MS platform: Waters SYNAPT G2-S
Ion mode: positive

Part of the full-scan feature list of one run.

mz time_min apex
112.046 4.91 1.5e2
301.062 4.92 2.9e2
111.963 4.92 2.6e2
233.065 4.92 2.6e2
197.121 4.92 1.3e2
111.087 4.92 1.1e2
110.956 4.92 3.0e2
114.965 4.92 1.9e2
103.951 4.92 8.6e1
100.953 4.92 3.6e2
413.246 4.92 2.1e2
140.062 4.92 1.8e2
185.914 4.92 1.7e2
136.107 4.92 1.5e2
275.869 4.92 1.0e2
247.879 4.93 3.3e2
137.958 4.93 3.2e2
268.894 4.93 2.9e2
130.002 4.93 2.3e2
220.048 4.93 1.4e2
550.911 4.93 1.4e2
236.930 4.93 2.5e2
144.074 4.93 2.2e2
187.915 4.93 1.5e2
262.846 4.93 1.1e2
229.143 4.93 8.1e1
260.925 4.93 7.9e1
201.877 4.94 3.3e2
428.017 4.94 2.5e2
131.924 4.94 2.3e2
210.925 4.94 1.9e2
149.900 4.94 1.5e2
186.948 4.94 1.3e2
193.910 4.94 1.2e2
138.982 4.94 1.0e2
98.969 4.94 9.4e1
217.850 4.95 2.8e2
194.945 4.95 9.2e1
219.885 4.95 8.9e1
150.908 4.95 2.0e2
87.942 4.95 2.0e2
185.003 4.95 8.1e1
161.005 4.95 2.7e2
115.959 4.95 2.3e2
281.086 4.95 1.5e2
223.897 4.96 2.9e2
139.980 4.96 2.9e2
521.899 4.96 2.8e2
142.954 4.96 1.1e2
188.929 4.96 1.0e2
134.935 4.96 7.1e1
550.906 4.97 2.1e2
279.851 4.97 2.0e2
140.954 4.97 1.6e2
98.981 4.97 1.4e2
173.038 4.97 1.4e2
125.980 4.97 2.2e2
392.796 4.97 1.2e2
145.948 4.97 1.0e2
225.900 4.97 8.1e1
197.118 4.97 1.0e2
184.876 4.98 3.4e2
241.870 4.98 2.7e2
247.881 4.98 2.0e2
209.971 4.98 2.0e2
177.940 4.98 1.4e2
243.873 4.98 9.9e1
241.874 4.98 3.2e2
236.927 4.98 3.5e2
156.957 4.98 3.1e2
214.907 4.98 3.1e2
152.051 4.98 1.6e2
183.089 4.98 8.7e1
142.958 4.99 1.3e2
125.102 4.99 1.2e2
413.245 4.99 1.1e2
136.916 4.99 9.5e1
429.222 4.99 3.2e2
213.880 4.99 2.2e2
275.878 4.99 1.4e2
138.984 4.99 1.2e2
187.118 4.99 1.0e2
428.017 5.00 1.7e2
70.939 5.00 1.0e2
110.973 5.00 8.9e1
218.098 5.00 2.9e2
136.923 5.00 1.9e2
185.916 5.00 1.4e2
176.977 5.00 1.2e2
102.010 5.00 4.2e2
117.955 5.00 2.3e2
183.105 5.00 1.9e2
309.923 5.00 1.8e2
181.979 5.00 1.6e2
281.089 5.00 1.3e2
192.933 5.00 1.1e2
219.885 5.01 9.8e1
280.858 5.01 7.8e1
191.925 5.01 2.7e2
143.953 5.01 1.6e2
347.804 5.01 1.5e2
170.089 5.01 1.1e2
96.969 5.01 1.1e2
88.978 5.01 7.1e1
167.910 5.02 4.7e2
116.972 5.02 2.6e2
235.015 5.02 1.7e2
139.959 5.02 1.5e2
187.086 5.02 2.0e2
152.052 5.02 1.6e2
102.009 5.02 5.0e2
114.961 5.02 2.8e2
134.936 5.02 1.0e2
184.878 5.03 2.0e2
187.916 5.03 1.6e2
258.872 5.05 1.7e2
145.029 5.05 1.6e2
157.995 5.05 1.2e2
193.904 5.05 1.1e2
98.980 5.06 1.8e2
115.002 5.06 1.5e2
181.919 5.06 1.0e2
179.982 5.06 2.1e2
199.170 5.06 1.9e2
196.902 5.06 1.2e2
199.941 5.06 1.1e2
149.017 5.07 2.1e2
189.013 5.07 1.6e2
192.922 5.07 1.1e2
188.929 5.07 1.1e2
195.113 5.07 2.4e2
187.119 5.07 1.1e2
128.966 5.07 1.4e2
688.124 5.07 6.8e1
173.042 5.08 3.4e2
181.979 5.08 2.3e2
197.120 5.08 2.2e2
392.801 5.08 1.1e2
234.923 5.09 1.4e2
286.907 5.09 1.3e2
142.958 5.09 8.1e1
182.953 5.09 3.2e2
142.954 5.09 1.8e2
136.915 5.09 1.4e2
90.972 5.09 1.2e2
98.968 5.10 2.6e2
95.969 5.10 1.5e2
173.862 5.10 1.1e2
136.924 5.11 3.4e2
173.039 5.11 2.3e2
219.890 5.11 1.0e2
111.087 5.11 8.9e1
183.925 5.11 8.7e1
189.066 5.11 3.3e2
223.894 5.11 1.5e2
191.924 5.11 1.4e2
158.965 5.11 9.6e1
156.955 5.12 4.2e2
166.950 5.12 2.6e2
247.883 5.12 1.5e2
136.106 5.12 1.4e2
124.951 5.12 1.3e2
181.102 5.12 1.1e2
217.849 5.12 3.1e2
262.846 5.12 2.4e2
140.955 5.12 1.9e2
121.967 5.12 1.5e2
87.940 5.12 1.1e2
183.105 5.13 3.0e2
150.909 5.13 1.7e2
233.068 5.13 2.0e2
213.879 5.13 1.8e2
214.909 5.13 2.3e2
489.235 5.13 1.6e2
158.080 5.13 1.2e2
117.954 5.13 1.1e2
184.877 5.13 3.4e2
195.112 5.13 1.6e2
193.921 5.14 3.9e2
279.851 5.14 3.7e2
166.952 5.14 1.6e2
113.936 5.14 1.0e2
144.074 5.14 4.3e2
236.928 5.14 4.0e2
125.981 5.14 3.0e2
110.955 5.14 1.7e2
139.957 5.14 1.6e2
145.949 5.14 1.4e2
196.905 5.14 1.4e2
143.953 5.14 1.3e2
241.873 5.14 2.4e2
90.973 5.14 1.3e2
120.076 5.14 8.6e1
104.004 5.15 5.3e2
100.953 5.15 5.2e2
139.983 5.15 3.9e2
98.967 5.15 1.6e2
141.103 5.15 1.4e2
209.933 5.15 1.2e2
235.017 5.15 2.0e2
